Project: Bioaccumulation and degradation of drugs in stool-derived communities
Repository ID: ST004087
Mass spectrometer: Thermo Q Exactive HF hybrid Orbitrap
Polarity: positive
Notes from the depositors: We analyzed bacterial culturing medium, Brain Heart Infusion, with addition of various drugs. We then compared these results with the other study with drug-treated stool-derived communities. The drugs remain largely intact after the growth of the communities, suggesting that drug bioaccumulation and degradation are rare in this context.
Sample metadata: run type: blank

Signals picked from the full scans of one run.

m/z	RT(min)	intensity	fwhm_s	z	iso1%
79.009	3.49	3.0e4	6	-	-
88.112	3.50	5.6e5	5	-	-
112.040	3.50	4.5e4	8	-	-
233.092	3.50	4.5e4	2	-	-
123.100	3.50	4.3e4	3	-	-
447.347	3.50	3.7e4	5	-	-
228.134	3.50	3.7e4	5	-	-
215.139	3.50	3.1e4	3	-	-
142.050	3.50	5.3e4	22	-	-
185.097	3.50	3.7e4	3	-	-
287.980	3.51	3.1e5	33	-	-
276.897	3.52	8.4e4	12	-	-
173.129	3.52	4.1e4	15	-	-
180.102	3.52	3.2e4	6	-	-
211.062	3.53	6.3e4	16	-	-
90.057	3.53	5.5e4	6	-	-
73.065	3.53	4.7e4	12	-	-
145.050	3.53	4.4e4	4	-	-
294.207	3.53	4.2e4	7	-	-
228.069	3.53	4.0e4	15	-	-
207.159	3.53	4.0e4	12	-	-
108.081	3.53	3.3e4	4	-	-
196.178	3.53	1.2e5	9	-	-
209.092	3.53	4.8e4	9	-	-
209.154	3.53	3.8e4	4	-	-
202.144	3.53	3.7e4	3	-	-
124.087	3.54	7.5e5	6	-	-
77.040	3.54	2.1e5	9	-	-
226.975	3.54	4.5e4	5	-	-
157.974	3.54	4.2e4	7	-	-
339.861	3.54	4.1e4	6	-	-
122.081	3.54	3.9e4	8	-	-
142.991	3.54	3.5e4	2	-	-
130.065	3.54	2.8e4	3	-	-
196.161	3.55	1.3e5	4	-	-
132.075	3.55	7.3e4	3	-	-
235.169	3.55	6.7e4	20	-	-
210.170	3.55	4.8e4	6	-	-
115.123	3.55	3.7e4	3	-	-
171.113	3.55	3.3e4	5	-	-
159.113	3.55	3.0e4	5	-	-
175.087	3.55	2.6e4	3	-	-
299.913	3.55	1.0e5	14	-	-
199.169	3.55	5.1e4	18	-	-
385.957	3.55	4.7e4	12	-	-
169.086	3.55	3.5e4	3	-	-
314.941	3.56	1.7e5	32	-	-
314.850	3.56	6.0e4	10	-	-
326.920	3.56	4.6e4	6	-	-
196.187	3.56	4.1e4	7	-	-
433.331	3.56	4.0e4	4	-	-
404.816	3.56	3.8e4	2	-	-
226.012	3.56	3.4e4	5	-	-
125.096	3.56	3.3e4	4	-	-
289.981	3.56	3.2e4	3	-	-
251.128	3.57	5.9e4	9	-	-
211.962	3.57	5.1e4	8	-	-
215.139	3.57	4.1e4	5	-	-
206.067	3.57	3.2e4	4	-	-
214.144	3.57	9.6e4	4	-	-
363.172	3.57	6.1e4	6	-	-
151.062	3.57	4.2e4	10	-	-
154.086	3.57	4.2e4	4	-	-
190.123	3.57	3.4e4	5	-	-
249.135	3.57	2.7e4	3	-	-
559.517	3.58	9.6e4	8	-	-
141.091	3.58	5.4e4	3	-	-
196.152	3.58	5.3e4	5	-	-
196.183	3.58	5.1e4	6	-	-
229.199	3.58	4.4e4	11	-	-
69.045	3.58	4.0e4	4	-	-
133.076	3.58	3.9e4	4	-	-
250.178	3.58	3.7e4	4	-	-
258.980	3.58	3.7e4	7	-	-
196.942	3.58	3.4e4	5	-	-
75.056	3.58	3.4e4	3	-	-
392.884	3.58	3.1e4	3	-	-
492.816	3.58	3.0e4	4	-	-
214.071	3.59	1.1e5	4	-	-
197.168	3.59	6.5e4	17	-	-
223.097	3.59	4.8e4	5	-	-
171.076	3.59	4.7e4	10	-	-
160.097	3.59	3.9e4	5	-	-
171.102	3.59	3.9e4	7	-	-
341.924	3.59	3.6e4	4	-	-
153.091	3.60	4.1e4	6	-	-
196.180	3.60	1.3e5	17	-	-
191.128	3.60	5.3e4	15	-	-
104.053	3.60	4.3e4	7	-	-
179.128	3.60	3.5e4	8	-	-
330.170	3.60	2.6e4	3	-	-
137.107	3.61	4.4e4	5	-	-
149.071	3.61	4.2e4	6	-	-
181.122	3.61	4.1e4	4	-	-
158.949	3.61	3.9e4	5	-	-
213.077	3.61	3.8e4	8	-	-
123.100	3.61	3.2e4	4	-	-
183.102	3.62	4.4e4	14	-	-
191.082	3.62	4.4e4	7	-	-
539.542	3.62	4.2e4	3	-	-
310.222	3.62	4.0e4	10	-	-
199.917	3.62	3.0e4	3	-	-
112.112	3.62	2.6e4	4	-	-
196.161	3.62	1.3e5	3	-	-
149.117	3.62	5.7e4	29	-	-
151.112	3.62	4.6e4	4	-	-
145.955	3.62	4.3e4	5	-	-
111.081	3.62	3.7e4	3	-	-
288.983	3.62	3.4e4	5	-	-
139.050	3.63	4.9e4	13	-	-
150.027	3.64	5.3e4	15	-	-
235.119	3.64	3.7e4	2	-	-
385.957	3.64	3.3e4	5	-	-
179.143	3.64	3.1e4	9	-	-
87.056	3.64	2.9e4	7	-	-
176.066	3.64	2.6e4	3	-	-
90.071	3.64	2.6e4	2	-	-
124.087	3.64	8.6e5	8	-	-
680.480	3.64	3.3e5	8	1	53
332.893	3.64	5.3e4	2	-	-
140.071	3.64	4.5e4	4	-	-
249.135	3.64	3.6e4	4	-	-
227.220	3.64	3.3e4	3	-	-
537.536	3.65	4.5e5	8	1	34
663.454	3.65	2.1e5	7	1	42
685.435	3.65	6.6e4	11	-	-
131.090	3.65	4.4e4	25	-	-
171.113	3.65	3.9e4	3	-	-
175.108	3.65	3.5e4	3	-	-
356.279	3.66	4.4e4	7	-	-
110.071	3.66	3.3e4	2	-	-
396.903	3.66	3.1e4	6	-	-
182.990	3.66	4.4e4	5	-	-
233.092	3.66	3.6e4	10	-	-
453.785	3.66	3.5e4	6	-	-
327.882	3.66	3.4e4	3	-	-
104.053	3.66	2.8e4	2	-	-
289.980	3.67	4.7e4	3	-	-
587.548	3.68	9.0e4	5	-	-
196.155	3.68	4.5e4	8	-	-
182.962	3.68	4.4e4	8	-	-
254.009	3.68	4.0e4	5	-	-
203.971	3.68	3.9e4	7	-	-
304.912	3.68	3.3e4	9	-	-
132.108	3.69	1.1e5	11	-	-
184.133	3.69	4.0e4	3	-	-
74.024	3.69	3.6e4	5	-	-
209.092	3.69	3.5e4	4	-	-
137.107	3.69	3.1e4	2	-	-
130.967	3.69	4.9e4	9	-	-
215.980	3.69	3.5e4	3	-	-
273.053	3.69	3.3e4	5	-	-
97.065	3.71	5.2e4	7	-	-
218.981	3.71	3.0e4	3	-	-
77.039	3.71	1.5e5	4	-	-
125.082	3.71	3.9e4	4	-	-
113.060	3.71	3.3e4	4	-	-
88.112	3.72	7.7e5	3	-	-
242.284	3.72	4.9e4	4	-	-
214.111	3.72	3.8e4	3	-	-
181.122	3.72	3.6e4	3	-	-
153.091	3.72	2.9e4	3	-	-
233.079	3.73	5.0e4	12	-	-
648.462	3.73	4.3e4	6	-	-
211.108	3.73	3.3e4	2	-	-
252.181	3.73	3.0e4	4	-	-
304.248	3.73	4.1e4	4	-	-
205.098	3.73	2.2e4	4	-	-
190.123	3.74	4.7e4	5	-	-
170.027	3.74	4.6e4	14	-	-
152.128	3.74	4.0e4	5	-	-
179.128	3.74	3.8e4	3	-	-
310.222	3.74	3.7e4	3	-	-
289.981	3.75	3.3e4	3	-	-
228.105	3.75	2.9e4	3	-	-
132.108	3.75	1.0e5	3	-	-
124.087	3.77	1.0e6	4	-	-
210.170	3.77	3.1e4	6	-	-
